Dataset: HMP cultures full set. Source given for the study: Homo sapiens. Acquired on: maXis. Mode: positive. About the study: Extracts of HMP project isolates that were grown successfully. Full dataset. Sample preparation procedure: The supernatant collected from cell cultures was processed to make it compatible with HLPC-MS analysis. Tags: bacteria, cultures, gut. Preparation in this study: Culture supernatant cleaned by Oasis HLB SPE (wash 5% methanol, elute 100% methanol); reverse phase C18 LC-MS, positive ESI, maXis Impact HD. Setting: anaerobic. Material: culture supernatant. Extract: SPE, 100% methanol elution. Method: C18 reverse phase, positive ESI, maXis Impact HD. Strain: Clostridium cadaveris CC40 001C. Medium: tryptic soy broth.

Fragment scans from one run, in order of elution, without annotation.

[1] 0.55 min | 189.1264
189.1236 / 30
171.1121 / 4
166.0983 / 3
145.0208 / 2
144.1237 / 8
144.0831 / 4
143.1181 / 56
141.0872 / 2
141.0684 / 5
132.1041 / 100
130.0509 / 2
129.1012 / 3
121.0742 / 2
120.0818 / 7
118.0673 / 2
110.0740 / 3
87.1001 / 3
86.0968 / 55
81.0457 / 3

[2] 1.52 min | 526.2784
526.2808 / 5
420.2191 / 14
419.7198 / 25
406.2224 / 7
405.7206 / 13
363.6756 / 6
363.1766 / 19
315.1535 / 7
266.1239 / 17
263.1311 / 17
262.1258 / 29
261.1236 / 24
235.1199 / 11
214.1257 / 11
213.1229 / 100
207.1226 / 8
166.0596 / 5
155.0918 / 18
136.0752 / 7
116.0690 / 11
110.0706 / 31
84.0425 / 7

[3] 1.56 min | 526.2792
526.2812 / 6
468.2478 / 6
420.7230 / 5
420.2210 / 13
419.7204 / 30
406.2226 / 6
405.7229 / 15
363.1767 / 18
315.1529 / 9
266.1242 / 18
263.1320 / 9
262.1268 / 9
261.1235 / 9
249.1006 / 4
235.1208 / 11
214.1257 / 12
213.1230 / 100
183.1483 / 4
155.0917 / 20
116.0701 / 11
110.0709 / 26
101.0702 / 5

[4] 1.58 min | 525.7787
525.7813 / 10
468.2476 / 4
420.2207 / 18
419.7184 / 28
406.2249 / 5
405.7224 / 10
363.6813 / 4
363.1791 / 19
315.1524 / 7
266.1256 / 13
263.1353 / 7
262.1265 / 5
261.1229 / 5
249.0982 / 6
235.1202 / 10
214.1284 / 12
213.1236 / 100
183.1514 / 4
155.0927 / 16
116.0700 / 9
110.0712 / 25
84.0431 / 4

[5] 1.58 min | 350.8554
315.1529 / 19
266.1245 / 30
262.1187 / 6
259.1339 / 15
249.0978 / 18
235.1212 / 8
221.1041 / 7
219.1028 / 7
213.1242 / 29
208.1078 / 7
207.1213 / 17
205.1034 / 7
202.1099 / 9
183.1507 / 19
181.0994 / 8
176.0832 / 6
155.0927 / 40
136.0779 / 8
116.0695 / 36
110.0707 / 100
101.0688 / 21
84.0438 / 39

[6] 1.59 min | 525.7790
525.7770 / 10
500.2358 / 5
468.7490 / 3
468.2490 / 5
420.2215 / 13
419.7217 / 26
406.2251 / 4
405.7220 / 14
363.6783 / 4
363.1781 / 16
315.1532 / 6
266.1253 / 15
263.1331 / 3
249.0992 / 6
235.1198 / 10
214.1267 / 11
213.1241 / 100
207.1246 / 4
162.1028 / 3
155.0927 / 16
116.0712 / 10
110.0714 / 19

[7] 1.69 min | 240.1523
225.1254 / 13
223.1594 / 21
216.1183 / 14
208.0477 / 12
197.1018 / 12
194.1401 / 9
178.1313 / 26
176.0448 / 10
170.9129 / 13
167.0625 / 9
166.0588 / 47
156.0765 / 9
144.1102 / 9
122.0722 / 9
118.0643 / 10
116.0714 / 40
110.0712 / 69
105.0727 / 12
87.0979 / 27
86.0944 / 100
84.0753 / 11
80.0488 / 10

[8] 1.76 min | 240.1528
235.1171 / 19
234.1227 / 12
225.1275 / 9
225.1093 / 13
217.0435 / 9
216.0263 / 8
207.1654 / 11
197.1266 / 30
195.1483 / 11
186.1276 / 13
171.0866 / 9
167.0648 / 11
166.0607 / 51
156.0774 / 9
148.0504 / 9
146.0872 / 15
138.0642 / 13
135.0939 / 12
110.0710 / 67
107.0607 / 10
105.0777 / 8
86.0971 / 100

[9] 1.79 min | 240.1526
235.1172 / 9
234.1289 / 11
234.0646 / 8
229.1600 / 8
223.1516 / 14
197.1286 / 7
195.1477 / 7
167.0640 / 18
166.0598 / 30
156.0688 / 7
153.9293 / 9
150.0871 / 8
130.0884 / 7
123.0430 / 12
113.0704 / 9
110.0728 / 49
105.0671 / 9
94.0687 / 8
87.0997 / 14
86.0960 / 100
84.0433 / 8
83.0563 / 7

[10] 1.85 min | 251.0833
251.0851 / 100
235.1470 / 13
231.1543 / 11
219.1239 / 10
212.2298 / 9
208.9784 / 11
207.1570 / 12
206.1789 / 13
199.1717 / 13
195.1130 / 9
190.0874 / 9
130.0653 / 9
124.0723 / 9
120.0809 / 15
112.0905 / 10
110.0704 / 9
106.0461 / 12
104.0482 / 9
98.0593 / 12
95.0476 / 11
84.0620 / 10
83.0860 / 10

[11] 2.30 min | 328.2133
328.2130 / 35
231.1621 / 8
230.1512 / 13
229.1475 / 100
211.1386 / 6
198.1269 / 3
197.1220 / 35
195.1069 / 24
183.1439 / 7
170.1315 / 3
169.1280 / 35
167.1129 / 7
139.1185 / 9
136.0705 / 9
116.0667 / 3
86.0929 / 3

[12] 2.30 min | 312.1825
312.1806 / 3
310.2048 / 4
285.1908 / 3
284.1880 / 12
196.1093 / 14
195.1067 / 100
169.1278 / 2
168.1165 / 7
167.1127 / 70
153.1004 / 4
140.1211 / 8
139.1190 / 94
125.1017 / 2
122.0927 / 14
116.0671 / 3
110.0918 / 5
108.0779 / 3
86.0939 / 4
84.0778 / 5
83.0580 / 9

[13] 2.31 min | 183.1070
183.1062 / 43
156.1162 / 8
155.1129 / 100
138.0875 / 3
127.1190 / 29
112.0586 / 3
99.0508 / 6
98.0920 / 3
86.0937 / 9

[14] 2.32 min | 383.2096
383.2095 / 7
269.1551 / 7
268.1521 / 58
241.1626 / 4
240.1587 / 43
229.1426 / 4
215.1286 / 5
156.0761 / 7
155.0735 / 100
128.0830 / 3
127.0798 / 42
116.0643 / 16
86.0916 / 16

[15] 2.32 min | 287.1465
217.1246 / 2
215.1216 / 7
214.1189 / 70
197.0943 / 8
187.1288 / 3
186.1252 / 23
169.1001 / 13
157.1006 / 4
156.0867 / 6
155.0739 / 9
154.0873 / 2
142.0902 / 36
140.0749 / 3
127.0797 / 16
120.0742 / 12
117.0661 / 5
116.0644 / 100
113.0645 / 5
112.0807 / 16
110.0641 / 3
98.0547 / 3

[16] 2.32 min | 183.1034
183.1033 / 34
156.1134 / 7
155.1101 / 100
127.1169 / 35
100.1065 / 3
99.0503 / 6
98.0908 / 2
86.0925 / 8

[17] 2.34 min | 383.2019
383.2014 / 7
339.2154 / 3
273.1429 / 3
272.1407 / 32
269.1493 / 6
268.1462 / 49
241.1584 / 3
240.1537 / 35
229.1388 / 3
216.1261 / 8
215.1236 / 95
171.1002 / 3
169.1212 / 3
156.0732 / 7
155.0703 / 100
128.0801 / 5
127.0770 / 68
116.0618 / 14
86.0901 / 21

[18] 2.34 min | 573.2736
573.2731 / 100
556.2479 / 3
476.2292 / 2
459.2011 / 1
430.2269 / 1
414.2007 / 1
413.1991 / 4
263.1207 / 2
245.1108 / 1
217.1174 / 4
214.1143 / 1
197.0895 / 5
186.1217 / 1
169.0962 / 11
157.0974 / 2
155.0705 / 7
154.0863 / 1
140.0710 / 2
127.0769 / 5
120.0712 / 2
116.0622 / 2
112.0781 / 6

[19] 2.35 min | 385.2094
385.2095 / 12
383.1943 / 3
339.2087 / 3
273.1381 / 4
272.1353 / 36
269.1444 / 4
268.1411 / 24
254.1264 / 2
241.1536 / 2
240.1483 / 13
216.1223 / 9
215.1193 / 100
171.0970 / 3
169.1186 / 4
156.0692 / 4
155.0672 / 53
128.0775 / 2
127.0745 / 36
116.0597 / 7
86.0881 / 14

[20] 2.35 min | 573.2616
573.2622 / 100
556.2352 / 3
476.2182 / 2
430.2181 / 2
413.1892 / 3
285.0486 / 3
263.1174 / 2
217.1131 / 6
214.1087 / 2
213.1040 / 3
197.0859 / 6
169.0924 / 11
157.0925 / 1
155.0663 / 8
154.0824 / 2
140.0704 / 2
136.0636 / 1
127.0741 / 5
120.0695 / 4
116.0601 / 5
112.0757 / 4
110.0603 / 2

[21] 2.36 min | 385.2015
385.2005 / 15
383.1872 / 5
339.2028 / 3
273.1323 / 4
272.1303 / 36
269.1402 / 4
268.1354 / 41
254.1216 / 8
241.1478 / 3
240.1436 / 25
226.1297 / 5
216.1171 / 7
215.1150 / 100
171.0945 / 4
169.1133 / 4
156.0671 / 8
155.0639 / 96
128.0751 / 4
127.0720 / 61
120.0662 / 3
116.0575 / 15
86.0864 / 23

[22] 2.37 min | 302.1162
302.1166 / 56
286.0962 / 11
285.0919 / 61
283.0785 / 19
240.1120 / 9
205.0747 / 18
188.0492 / 17
171.0960 / 7
170.0404 / 22
160.0767 / 7
159.0735 / 100
144.0649 / 15
143.1029 / 24
142.1043 / 16
142.0480 / 12
132.0652 / 46
130.0506 / 21
125.0572 / 7
116.0566 / 36
114.0427 / 14
86.0852 / 21
84.0711 / 8

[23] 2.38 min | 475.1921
475.1916 / 100
377.1404 / 9
376.1370 / 38
362.1592 / 4
361.1439 / 8
360.1437 / 48
280.1001 / 7
279.0977 / 43
262.0893 / 6
261.0881 / 29
234.1015 / 5
233.0974 / 29
229.0672 / 4
199.1144 / 5
198.1065 / 6
197.1022 / 63
169.1098 / 24
137.0611 / 6
136.0572 / 63
116.0544 / 29
98.0476 / 6
86.0841 / 5

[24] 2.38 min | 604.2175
604.2177 / 100
490.1719 / 12
489.1700 / 44
461.1795 / 6
442.1777 / 3
441.1761 / 11
361.1454 / 4
360.1451 / 15
326.1284 / 10
262.0917 / 3
261.0890 / 15
245.0809 / 4
233.0985 / 16
229.0886 / 4
228.0784 / 2
227.0721 / 19
213.0951 / 9
197.1019 / 17
169.1105 / 31
137.0592 / 4
136.0572 / 34
116.0548 / 13

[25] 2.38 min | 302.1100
302.1092 / 12
286.0880 / 11
285.0857 / 48
283.0682 / 5
171.0893 / 11
171.0507 / 6
170.0378 / 14
160.0734 / 11
159.0700 / 100
144.0606 / 11
143.0988 / 42
142.1028 / 6
142.0452 / 12
132.0841 / 5
132.0629 / 42
130.0461 / 13
129.0870 / 5
116.0552 / 21
114.0385 / 8
110.0575 / 5
86.0846 / 27
84.0695 / 7

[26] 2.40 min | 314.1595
314.1597 / 17
202.0956 / 9
201.0923 / 100
198.1022 / 4
197.0985 / 34
185.1008 / 2
169.1077 / 16
166.0736 / 3
157.1083 / 4
155.0936 / 22
141.1180 / 4
120.0610 / 5
116.0529 / 6
112.0947 / 21
98.0815 / 8
86.0826 / 15

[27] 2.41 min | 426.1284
312.0877 / 4
311.0846 / 22
284.0982 / 14
283.0948 / 100
279.0851 / 14
213.0867 / 5
137.0547 / 8
136.0517 / 92
121.0628 / 7
120.0595 / 88
119.0280 / 6
117.0532 / 4
116.0499 / 78
103.0359 / 3
91.0376 / 4

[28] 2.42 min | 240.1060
240.1079 / 4
235.0806 / 5
234.0798 / 20
229.1092 / 4
224.1166 / 9
223.1122 / 57
221.0840 / 3
196.0585 / 3
190.0909 / 4
180.0775 / 4
179.1038 / 4
178.0991 / 38
166.0281 / 36
138.0380 / 7
120.0313 / 6
117.0536 / 8
116.0479 / 76
112.0561 / 3
111.0527 / 6
110.0498 / 80
87.0817 / 3
86.0798 / 100

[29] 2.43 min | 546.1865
511.1759 / 20
493.1699 / 17
463.1668 / 14
427.1727 / 42
385.1686 / 30
377.1176 / 19
376.1135 / 94
279.0815 / 11
272.1073 / 28
268.1129 / 15
261.0729 / 65
233.0831 / 39
216.0997 / 11
215.0968 / 100
213.0816 / 27
195.0764 / 20
155.0513 / 17
136.0483 / 24
128.0804 / 21
127.0620 / 15
116.0472 / 23
86.0790 / 12

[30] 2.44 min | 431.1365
431.1360 / 69
361.1168 / 4
360.1148 / 24
334.1060 / 2
318.1054 / 2
317.1013 / 13
316.0978 / 78
288.1086 / 5
264.0854 / 6
263.0826 / 47
246.0796 / 3
245.0758 / 19
218.0897 / 3
217.0867 / 16
174.0286 / 3
170.0639 / 7
169.0607 / 100
142.0743 / 4
141.0717 / 49
121.0577 / 4
120.0544 / 58
116.0453 / 29

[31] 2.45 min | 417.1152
417.1153 / 16
303.0816 / 8
302.0789 / 61
275.0932 / 3
274.0905 / 21
263.0777 / 14
245.0707 / 2
217.0837 / 2
156.0475 / 7
155.0450 / 100
128.0587 / 4
127.0564 / 62
120.0523 / 28
116.0432 / 18

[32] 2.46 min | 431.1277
431.1271 / 66
361.1088 / 4
360.1071 / 23
317.0929 / 11
316.0907 / 71
288.1030 / 6
264.0793 / 6
263.0770 / 48
246.0715 / 3
245.0708 / 18
218.0856 / 3
217.0826 / 14
174.0252 / 5
170.0592 / 8
169.0574 / 100
142.0726 / 4
141.0689 / 58
121.0539 / 6
120.0521 / 70
116.0426 / 36
98.0368 / 3
86.0760 / 2

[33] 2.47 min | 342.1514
342.1511 / 31
245.1232 / 7
230.0995 / 13
229.0960 / 100
212.0937 / 3
211.0900 / 29
184.1050 / 5
183.1019 / 38
116.0411 / 3
86.0744 / 21

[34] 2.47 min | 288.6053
252.0882 / 7
251.0857 / 45
224.0998 / 3
223.0984 / 36
206.0767 / 3
183.1027 / 2
181.0609 / 2
179.0916 / 2
178.0882 / 21
161.0681 / 3
138.0307 / 5
117.0438 / 4
116.0404 / 72
111.0452 / 5
110.0426 / 100
95.0353 / 4
93.0209 / 3
86.0738 / 25
83.0383 / 3

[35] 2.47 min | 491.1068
489.1458 / 23
377.0930 / 2
376.0901 / 10
375.1150 / 3
374.1121 / 11
279.0599 / 12
263.0714 / 3
261.0569 / 8
251.0569 / 8
233.0687 / 7
214.0717 / 9
213.0688 / 100
212.0928 / 3
211.0899 / 18
206.0471 / 4
183.1017 / 7
136.0405 / 17
130.0311 / 2
120.0493 / 6
116.0406 / 13
104.0263 / 3
86.0740 / 5

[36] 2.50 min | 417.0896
417.0890 / 13
303.0635 / 8
302.0604 / 53
275.0768 / 3
274.0740 / 18
263.0601 / 14
255.9925 / 4
254.9892 / 29
245.0581 / 2
217.0685 / 2
156.0382 / 7
155.0352 / 100
128.0511 / 5
127.0485 / 59
120.0448 / 28
116.0357 / 20

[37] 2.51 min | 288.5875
252.0726 / 9
251.0705 / 62
224.0867 / 5
223.0846 / 46
211.0781 / 3
206.0636 / 2
183.0920 / 4
178.0774 / 20
161.0588 / 4
138.0222 / 4
117.0363 / 6
116.0335 / 96
111.0388 / 6
110.0359 / 100
95.0289 / 2
86.0687 / 30
83.0333 / 3

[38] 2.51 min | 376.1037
339.0625 / 4
315.0694 / 13
312.0612 / 3
263.0546 / 4
262.0803 / 4
261.0766 / 35
243.0567 / 2
234.0927 / 9
233.0909 / 86
229.0822 / 7
215.0698 / 2
156.0305 / 3
121.0457 / 7
120.0420 / 93
117.0369 / 4
116.0334 / 100
86.0686 / 34
84.0533 / 6

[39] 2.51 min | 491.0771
374.0520 / 3
344.0721 / 10
279.0276 / 5
251.0415 / 9
245.0506 / 5
229.0464 / 3
227.0305 / 2
217.0650 / 3
214.0588 / 10
213.0556 / 100
206.0341 / 4
199.0441 / 3
130.0233 / 2
120.0423 / 10
116.0329 / 8
104.0193 / 2

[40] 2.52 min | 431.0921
431.0920 / 61
361.0757 / 5
360.0782 / 26
317.0646 / 19
316.0657 / 67
303.0742 / 11
288.0767 / 7
264.0596 / 9
263.0551 / 49
245.0509 / 24
229.0804 / 12
217.0642 / 24
204.0112 / 12
178.0759 / 7
170.0464 / 10
169.0428 / 100
142.0591 / 5
141.0576 / 56
120.0422 / 70
116.0330 / 47
86.0680 / 19
84.0533 / 6

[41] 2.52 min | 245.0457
245.0456 / 100
218.0649 / 1
217.0602 / 12
200.0390 / 1
197.0600 / 1
189.0751 / 1
172.0541 / 4
155.0237 / 2
154.0212 / 28
153.0139 / 4
148.0269 / 1
137.0242 / 1
131.0041 / 1
126.0348 / 1
125.0285 / 1
121.0427 / 3
120.0398 / 28
103.0183 / 1
98.0266 / 2

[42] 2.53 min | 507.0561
507.0579 / 3
422.1216 / 3
392.0328 / 6
295.0114 / 6
267.0258 / 14
245.0469 / 3
230.0616 / 3
214.0540 / 12
213.0510 / 100
203.0504 / 12
186.0279 / 4
158.0426 / 7
130.0213 / 6
120.0397 / 5
119.0319 / 3
116.0313 / 10
86.0668 / 3

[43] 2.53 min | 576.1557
576.1550 / 100
573.0947 / 8
463.1035 / 14
462.1314 / 8
461.1306 / 29
327.0999 / 10
326.0967 / 65
300.0905 / 44
279.0385 / 21
252.0650 / 9
251.0650 / 70
223.0799 / 40
213.0506 / 16
211.0726 / 37
201.0548 / 20
183.0879 / 29
178.0736 / 30
173.0700 / 28
136.0294 / 20
116.0309 / 36
110.0335 / 42
86.0671 / 12

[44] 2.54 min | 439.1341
439.1339 / 29
328.0993 / 2
327.0928 / 16
326.0904 / 100
230.0749 / 5
229.0723 / 47
213.0465 / 4
212.0693 / 6
211.0682 / 59
184.0855 / 3
183.0833 / 32
126.0091 / 8
120.0368 / 2
116.0284 / 4
98.0244 / 6
86.0653 / 15

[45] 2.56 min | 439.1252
439.1247 / 35
327.0874 / 15
326.0841 / 100
308.0818 / 2
230.0701 / 5
229.0677 / 54
213.0438 / 4
212.0681 / 7
211.0642 / 51
184.0832 / 2
183.0795 / 36
126.0068 / 8
120.0345 / 3
116.0261 / 5
98.0222 / 9
86.0637 / 18

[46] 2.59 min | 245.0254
245.0257 / 100
218.0452 / 1
217.0426 / 7
172.0396 / 5
155.0118 / 2
154.0085 / 35
153.0016 / 5
130.9942 / 2
126.0252 / 1
125.0175 / 1
121.0324 / 5
120.0299 / 56
103.0106 / 2
98.0184 / 12
86.0596 / 1

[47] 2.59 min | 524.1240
409.1089 / 25
409.0222 / 11
408.0197 / 48
381.1254 / 11
360.0408 / 28
313.0631 / 18
312.0605 / 94
310.0822 / 39
263.0286 / 42
261.0134 / 61
245.0251 / 28
233.0308 / 31
217.0421 / 27
213.0699 / 21
198.0480 / 10
197.0458 / 100
185.0877 / 22
169.0622 / 72
136.0182 / 55
120.0300 / 55
116.0215 / 54
86.0599 / 13

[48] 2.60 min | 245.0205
245.0203 / 100
218.0414 / 1
217.0380 / 8
172.0360 / 3
155.0071 / 1
154.0052 / 19
152.9978 / 2
130.9913 / 1
125.0154 / 1
121.0298 / 2
120.0275 / 40
103.0083 / 1
98.0164 / 8
86.0581 / 1

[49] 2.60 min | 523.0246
523.0242 / 100
409.1000 / 7
409.0150 / 13
408.0129 / 48
361.0365 / 5
360.0333 / 31
312.0543 / 22
310.0755 / 9
264.0255 / 6
263.0232 / 39
262.0105 / 10
261.0084 / 61
245.0206 / 24
233.0260 / 34
217.0383 / 25
197.0415 / 24
185.0833 / 5
169.0586 / 17
137.0184 / 6
136.0155 / 58
120.0274 / 51
116.0192 / 32

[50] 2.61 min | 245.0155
245.0157 / 100
236.9565 / 1
217.0367 / 6
197.0340 / 2
172.0335 / 5
155.0057 / 4
154.0016 / 48
152.9935 / 7
148.0020 / 1
132.0266 / 2
130.9905 / 2
125.0135 / 3
121.0263 / 10
120.0246 / 59
103.0074 / 2
98.0142 / 19
91.0140 / 1
86.0573 / 6

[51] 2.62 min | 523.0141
523.0143 / 100
409.0056 / 13
408.0032 / 49
361.0275 / 6
360.0253 / 30
312.0469 / 6
264.0208 / 7
263.0175 / 45
262.0058 / 9
261.0027 / 64
245.0158 / 23
234.0226 / 6
233.0212 / 31
217.0329 / 29
197.0378 / 7
169.0559 / 5
137.0160 / 6
136.0126 / 71
121.0279 / 5
120.0250 / 62
118.9939 / 6
116.0169 / 34

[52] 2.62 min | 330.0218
316.0203 / 61
298.0182 / 42
270.0374 / 14
245.0149 / 25
229.0122 / 20
227.0018 / 39
217.0314 / 29
213.0214 / 13
199.0163 / 18
193.0275 / 41
183.0291 / 27
169.0182 / 98
165.0293 / 12
152.0269 / 11
144.0137 / 13
141.0371 / 74
125.9990 / 13
120.0249 / 100
118.0322 / 75
116.0144 / 38
102.0070 / 44
84.0049 / 33

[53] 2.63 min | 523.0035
523.0036 / 100
408.9967 / 13
407.9954 / 52
361.0206 / 6
360.0191 / 32
312.0428 / 6
264.0147 / 7
263.0124 / 45
262.0007 / 11
260.9972 / 67
245.0103 / 30
234.0187 / 5
233.0164 / 35
218.0308 / 4
217.0283 / 25
213.0210 / 7
197.0334 / 4
136.0099 / 51
121.0252 / 4
120.0226 / 51
118.9915 / 4
116.0148 / 28

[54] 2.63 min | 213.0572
213.0574 / 100
186.0788 / 3
185.0765 / 25
168.0578 / 14
166.9910 / 1
166.0436 / 2
157.0141 / 1
141.0785 / 4
140.0760 / 28
134.0181 / 1
120.0238 / 1
115.0389 / 1
114.0368 / 12
113.9864 / 2
112.9789 / 1
100.0262 / 6
98.0426 / 2
87.0576 / 3
86.0536 / 24
84.9194 / 1
84.0397 / 4
83.0457 / 1

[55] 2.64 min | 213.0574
213.0570 / 100
186.0787 / 2
185.0751 / 15
169.0548 / 1
168.0584 / 10
157.0230 / 1
141.0790 / 1
140.0761 / 11
139.0744 / 1
115.0361 / 1
114.0356 / 4
100.0265 / 2
87.0577 / 1
86.0548 / 14
84.0385 / 1

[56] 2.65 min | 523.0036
523.0030 / 100
408.9984 / 16
407.9959 / 54
361.0193 / 8
360.0189 / 32
312.0441 / 13
263.0133 / 43
261.9977 / 9
260.9990 / 64
245.0105 / 26
233.0173 / 39
218.0294 / 7
217.0296 / 22
213.0231 / 11
197.0333 / 11
169.0516 / 7
136.0097 / 60
120.0233 / 69
116.0143 / 55
110.0185 / 9
86.0548 / 10
84.0413 / 7

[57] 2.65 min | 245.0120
245.0121 / 61
218.0371 / 6
217.0310 / 9
198.0360 / 11
197.0335 / 100
169.9769 / 10
169.0535 / 10
153.9994 / 23
152.9946 / 5
152.0320 / 3
148.0030 / 3
141.0366 / 8
130.0039 / 5
121.0263 / 3
120.0227 / 33
113.0551 / 3
101.0212 / 7
98.0120 / 14
97.0177 / 3
86.0516 / 7
84.9994 / 5
84.0043 / 4

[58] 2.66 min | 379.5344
374.0009 / 10
345.0263 / 12
344.0236 / 61
326.0209 / 20
316.0210 / 13
268.0425 / 47
245.0161 / 77
229.0131 / 35
226.9992 / 55
218.0366 / 10
217.0337 / 84
199.0151 / 27
183.0289 / 15
171.0347 / 38
169.0194 / 14
143.0521 / 72
141.0377 / 12
120.0256 / 37
118.0318 / 100
116.0173 / 12
102.0079 / 41
84.0061 / 19

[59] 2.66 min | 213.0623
213.0620 / 100
211.0552 / 4
196.9810 / 8
195.0538 / 6
185.0801 / 22
185.0176 / 3
181.0580 / 6
169.0633 / 8
168.9961 / 3
168.0600 / 19
157.0231 / 5
156.9922 / 5
140.0787 / 17
139.9781 / 5
139.0631 / 7
129.0408 / 5
115.0410 / 4
112.9823 / 3
112.9654 / 4
112.0582 / 4
100.0314 / 5
86.0579 / 28

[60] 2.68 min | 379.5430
344.0317 / 100
342.0332 / 11
326.0299 / 23
316.0311 / 11
268.0477 / 42
253.0462 / 12
246.0229 / 13
245.0220 / 79
229.0212 / 24
227.0037 / 70
217.0390 / 75
199.0231 / 29
183.0322 / 18
171.0380 / 41
169.0235 / 16
143.0548 / 79
141.0409 / 13
120.0274 / 49
118.0346 / 97
116.0195 / 20
102.0100 / 52
84.0064 / 22

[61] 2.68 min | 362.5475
342.0352 / 3
338.0789 / 4
337.0775 / 27
302.0174 / 3
252.0242 / 9
250.0095 / 5
245.0218 / 15
240.0689 / 4
222.0267 / 5
218.0398 / 4
217.0390 / 23
205.0062 / 3
183.0698 / 12
169.9871 / 5
155.0144 / 20
150.9842 / 5
134.0388 / 3
127.0313 / 7
120.0277 / 10
117.0221 / 6
116.0197 / 100
86.0581 / 15

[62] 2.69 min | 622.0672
622.0662 / 7
619.1074 / 5
523.0384 / 6
507.0494 / 9
479.0702 / 6
361.0465 / 23
360.0435 / 100
312.0648 / 5
263.0310 / 19
246.0303 / 9
245.0276 / 55
235.0461 / 12
218.0471 / 7
217.0440 / 40
213.0354 / 5
183.0742 / 4
180.0026 / 7
152.0190 / 5
136.0191 / 31
120.0308 / 15
116.0224 / 22
110.0264 / 5

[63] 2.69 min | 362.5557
338.0830 / 4
337.0829 / 20
263.0060 / 4
252.0296 / 8
246.0332 / 4
245.0278 / 17
240.0739 / 5
221.0867 / 4
218.0461 / 3
217.0443 / 20
183.0742 / 9
169.9902 / 7
155.0176 / 16
146.0368 / 3
136.0319 / 3
134.0143 / 5
127.0341 / 8
120.0321 / 10
117.0248 / 5
116.0220 / 100
110.0249 / 3
86.0599 / 16
